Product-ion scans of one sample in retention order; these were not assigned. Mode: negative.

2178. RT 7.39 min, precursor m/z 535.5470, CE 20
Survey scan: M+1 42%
535.5460  100;
520.4833  2;
518.5170  2;
513.1115  1

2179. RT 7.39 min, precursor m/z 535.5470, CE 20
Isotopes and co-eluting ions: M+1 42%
535.5507  100;
527.1693  12;
267.0852  2;
354.8395  1

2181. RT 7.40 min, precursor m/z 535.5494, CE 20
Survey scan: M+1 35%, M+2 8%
535.5488  100;
212.8545  2;
103.3280  1;
101.9962  1

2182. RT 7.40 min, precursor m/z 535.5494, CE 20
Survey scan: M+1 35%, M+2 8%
535.5508  100;
517.5302  2;
518.5092  1

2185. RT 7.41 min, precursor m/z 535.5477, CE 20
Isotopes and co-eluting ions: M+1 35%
535.5529  100;
125.5292  2;
413.1257  2;
115.5019  2;
163.3385  1

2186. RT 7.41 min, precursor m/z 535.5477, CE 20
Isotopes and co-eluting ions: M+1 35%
535.5493  100;
360.7579  3;
359.0402  3;
309.8067  2

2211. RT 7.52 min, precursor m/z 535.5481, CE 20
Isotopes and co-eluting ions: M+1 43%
535.5486  100;
401.5664  2;
100.2693  1;
237.8728  1

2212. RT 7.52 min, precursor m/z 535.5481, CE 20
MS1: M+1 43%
535.5473  100;
343.8589  1;
339.0738  1;
237.7955  1;
517.5648  1

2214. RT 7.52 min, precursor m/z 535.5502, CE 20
524.4987  100;
527.0596  80

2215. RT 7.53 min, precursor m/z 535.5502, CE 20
535.5460  100;
113.5653  2;
113.5108  1

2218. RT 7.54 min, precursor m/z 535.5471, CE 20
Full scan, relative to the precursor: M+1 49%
535.5540  100;
346.9319  4;
261.3549  1

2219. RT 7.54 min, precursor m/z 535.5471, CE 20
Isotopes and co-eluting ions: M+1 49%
535.5510  100;
376.1151  1

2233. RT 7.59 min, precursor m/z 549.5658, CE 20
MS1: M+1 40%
549.5652  100;
509.2179  1

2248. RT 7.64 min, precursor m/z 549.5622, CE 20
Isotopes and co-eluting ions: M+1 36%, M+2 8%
549.5650  100;
549.7274  3;
549.4193  1

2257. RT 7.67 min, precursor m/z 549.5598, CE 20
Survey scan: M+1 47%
549.5620  100;
495.8087  1

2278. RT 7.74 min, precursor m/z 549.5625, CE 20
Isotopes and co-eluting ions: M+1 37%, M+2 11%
549.5660  100;
452.5421  1

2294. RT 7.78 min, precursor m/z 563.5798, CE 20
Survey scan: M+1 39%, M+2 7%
563.5807  100;
179.8759  1

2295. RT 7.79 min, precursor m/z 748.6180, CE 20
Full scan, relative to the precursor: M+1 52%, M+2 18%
748.6199  100;
256.1436  11;
202.0998  8;
339.2300  4;
149.0602  4;
251.2636  4;
203.1133  4;
188.0906  3;
189.0834  3;
271.1680  3;
218.1280  3;
612.4844  2;
324.1970  2;
174.0678  2;
340.2341  2;
680.5485  2;
188.0794  2;
460.3488  1;
475.3643  1;
462.3555  1;
679.5453  1;
173.0563  1;
584.9944  1;
341.1963  1;
706.6590  1;
734.3193  1;
171.9562  1;
341.2357  1;
706.5367  1;
407.2732  1;
186.1068  1;
544.4478  1;
678.5688  1;
464.1938  1;
734.6010  1

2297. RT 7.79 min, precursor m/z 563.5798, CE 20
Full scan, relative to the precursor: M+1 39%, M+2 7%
563.5805  100;
375.7328  1;
562.0073  1

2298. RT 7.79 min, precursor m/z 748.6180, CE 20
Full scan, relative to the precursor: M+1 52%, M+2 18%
748.6154  100;
202.0935  13;
149.0585  12;
339.2229  4;
189.0926  4;
256.1469  3;
271.1750  3;
188.0894  3;
203.1121  3;
188.0789  3;
196.0364  2;
389.2893  2;
407.2917  2;
460.3152  1;
272.1762  1;
352.2391  1;
476.3686  1;
255.1297  1;
241.1289  1;
312.2147  1;
530.0317  1;
255.2222  1;
447.8741  1;
256.2161  1;
340.2485  1;
173.0637  1;
204.1081  1;
543.4168  1;
174.0729  1;
431.2248  1

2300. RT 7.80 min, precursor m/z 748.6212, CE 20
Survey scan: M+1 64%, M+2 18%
748.6152  100;
149.0619  10;
202.0968  9;
324.1941  7;
150.1665  6;
188.0803  6;
339.2276  5;
189.0889  3;
174.0678  3;
188.0917  2;
203.0971  2;
203.1103  2;
256.1404  2;
407.3142  1;
460.3456  1;
733.6160  1;
408.2982  1;
423.3321  1;
528.4006  1;
611.0264  1;
271.1627  1;
162.0693  1;
311.1937  1;
407.2899  1;
202.1208  1;
543.4105  1;
692.4533  1

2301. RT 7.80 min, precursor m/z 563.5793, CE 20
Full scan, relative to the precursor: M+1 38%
563.5786  100;
338.3055  1;
547.5663  1

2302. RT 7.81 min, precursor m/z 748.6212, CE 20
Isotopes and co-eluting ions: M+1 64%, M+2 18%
748.6154  100;
202.0959  13;
188.0833  8;
271.1622  5;
189.0935  3;
204.0954  3;
149.0588  2;
203.1031  2;
204.1058  2;
256.1348  2;
339.2395  2;
272.2763  2;
203.1195  2;
543.4316  2;
301.2150  1;
324.2008  1;
408.3050  1;
325.2252  1;
173.0673  1;
460.3294  1;
679.5417  1;
544.4290  1;
677.4912  1;
733.5681  1;
458.9699  1;
734.7005  1;
451.8289  1;
150.1391  1;
256.1541  1;
162.0709  1;
240.1157  1;
151.0758  1;
334.2748  1;
653.5292  1;
407.3085  1;
477.3750  1

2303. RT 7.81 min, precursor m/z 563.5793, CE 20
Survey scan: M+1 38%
563.5787  100;
553.9079  1

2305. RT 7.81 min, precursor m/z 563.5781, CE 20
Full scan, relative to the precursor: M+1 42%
563.5787  100;
173.8373  1;
501.6518  1;
553.9451  1;
546.5692  1

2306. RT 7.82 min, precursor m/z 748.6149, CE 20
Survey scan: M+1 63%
748.6198  100;
202.0988  13;
188.0861  7;
149.0634  6;
256.1537  4;
407.2981  4;
234.1644  3;
203.1085  3;
203.0940  2;
407.2755  2;
162.0717  2;
339.2389  1;
176.0819  1;
189.0922  1;
680.5357  1;
732.6097  1;
190.0930  1;
283.1623  1;
271.1692  1;
379.3348  1;
535.9670  1;
341.2407  1;
475.3562  1;
392.2656  1;
151.0777  1;
612.4930  1;
664.5048  1;
273.1784  1;
581.2997  1;
189.1113  1

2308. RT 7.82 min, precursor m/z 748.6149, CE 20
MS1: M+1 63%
748.6114  100;
202.1000  15;
149.0606  14;
407.3885  6;
203.0995  5;
227.1808  3;
188.0867  3;
271.1678  3;
407.2964  3;
189.0863  2;
150.0566  2;
339.2496  2;
256.1439  2;
136.0603  2;
468.3427  2;
543.4221  2;
475.3681  1;
162.0669  1;
485.2811  1;
340.2340  1;
528.4077  1;
407.4488  1;
732.5848  1;
324.2092  1;
375.7301  1;
150.0717  1;
137.0153  1;
492.8162  1;
679.5444  1;
175.0778  1;
611.4761  1

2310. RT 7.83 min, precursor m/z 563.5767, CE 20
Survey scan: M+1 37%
563.5784  100;
235.2969  1;
545.5568  1

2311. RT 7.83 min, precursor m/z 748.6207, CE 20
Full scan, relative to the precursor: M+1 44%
748.6171  100;
202.1012  8;
188.0848  8;
149.0601  7;
249.9641  5;
407.2885  3;
272.1714  2;
203.1132  2;
215.1106  2;
324.2196  2;
476.3659  2;
189.0968  1;
256.1503  1;
408.2923  1;
203.0935  1;
271.1886  1;
286.2018  1;
339.2360  1;
213.0964  1;
475.3459  1;
612.4891  1;
543.4439  1;
408.3206  1;
138.0689  1;
217.1301  1;
499.3805  1;
397.4742  1;
452.8424  1;
150.0441  1;
475.3726  1;
339.7083  1;
271.1636  1;
174.0568  1;
340.2275  1;
189.0759  1;
272.1877  1

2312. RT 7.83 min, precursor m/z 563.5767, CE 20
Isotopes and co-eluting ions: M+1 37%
563.5794  100;
211.8529  1;
561.8677  1;
498.6965  1

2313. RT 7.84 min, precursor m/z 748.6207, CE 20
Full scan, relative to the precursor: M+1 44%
748.6188  100;
202.1026  9;
203.1029  7;
613.3989  7;
149.0598  5;
149.0495  3;
188.0951  2;
188.0777  2;
475.3575  2;
340.2181  2;
271.1609  1;
203.1203  1;
231.1358  1;
407.3179  1;
162.0691  1;
476.5283  1;
408.3107  1;
338.2274  1;
546.4388  1;
256.1368  1;
189.0887  1;
613.5099  1;
407.2858  1;
544.4480  1;
631.5352  1;
256.1500  1;
271.1819  1;
339.2424  1

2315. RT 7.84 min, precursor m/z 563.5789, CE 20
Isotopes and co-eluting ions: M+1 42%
563.5768  100;
131.9240  1;
226.9153  1

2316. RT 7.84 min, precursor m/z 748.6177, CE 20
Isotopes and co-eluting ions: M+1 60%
748.6179  100;
149.0632  12;
202.1032  10;
256.1445  7;
150.0689  6;
188.0850  6;
189.0897  5;
457.0871  3;
331.8532  3;
408.2959  3;
271.1638  2;
475.3550  2;
400.1294  2;
501.9438  1;
257.1544  1;
203.1036  1;
190.0880  1;
679.5503  1;
407.2989  1;
436.4380  1;
661.5103  1;
339.2292  1;
611.4866  1;
680.5472  1;
340.2201  1;
325.2185  1;
149.0217  1;
339.2529  1;
483.7735  1;
272.1741  1;
746.2744  1;
476.3497  1;
340.2506  1;
145.0884  1;
187.0694  1;
662.5290  1

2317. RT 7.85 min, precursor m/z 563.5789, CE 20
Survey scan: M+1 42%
563.5812  100;
545.5634  1

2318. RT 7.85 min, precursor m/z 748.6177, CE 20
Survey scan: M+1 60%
748.6173  100;
188.0849  6;
202.0961  5;
149.0587  3;
256.1409  2;
216.1140  2;
149.0705  2;
202.1074  2;
339.2189  2;
529.0968  1;
407.2894  1;
612.4630  1;
596.4590  1;
271.1789  1;
300.2110  1;
258.1743  1;
729.5837  1;
150.0659  1;
189.0994  1;
243.1677  1;
271.1606  1;
564.3818  1;
341.2476  1;
186.0701  1;
271.1952  1;
340.2805  1

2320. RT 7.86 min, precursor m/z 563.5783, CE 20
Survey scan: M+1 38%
563.5796  100

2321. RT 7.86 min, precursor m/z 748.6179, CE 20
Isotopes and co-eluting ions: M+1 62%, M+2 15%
748.6166  100;
149.0613  8;
202.0995  6;
188.0868  5;
256.1600  4;
300.1956  3;
256.1356  2;
189.0941  2;
271.1709  2;
150.0596  2;
706.1566  1;
283.2710  1;
679.5420  1;
408.3001  1;
339.2301  1;
340.2396  1;
408.3238  1;
272.1726  1;
734.6039  1;
392.2640  1;
410.3049  1;
161.0632  1;
408.9169  1

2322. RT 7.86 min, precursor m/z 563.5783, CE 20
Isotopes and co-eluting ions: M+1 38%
563.5787  100;
441.8573  1;
507.7526  1

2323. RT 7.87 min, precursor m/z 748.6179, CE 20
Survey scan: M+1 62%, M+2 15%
748.6151  100;
339.2313  5;
149.0620  5;
230.1255  3;
189.0879  2;
149.0736  2;
475.3507  2;
711.2640  2;
256.1489  2;
271.1773  2;
188.0940  2;
407.2887  2;
203.1110  2;
202.1010  1;
544.3867  1;
312.2162  1;
679.5511  1;
455.4983  1;
188.0810  1;
544.4269  1;
184.8533  1;
296.1800  1;
392.2734  1

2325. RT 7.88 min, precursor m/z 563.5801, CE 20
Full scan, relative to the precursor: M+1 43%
563.5773  100;
113.0603  2;
137.0067  2

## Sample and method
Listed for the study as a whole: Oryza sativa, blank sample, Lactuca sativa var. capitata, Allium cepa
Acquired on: Waters Xevo G2 Q-Tof
Sample: organism: Valerianella locusta; growth med: soil (promix and vermiculite); tissue: leaf, stem
Title: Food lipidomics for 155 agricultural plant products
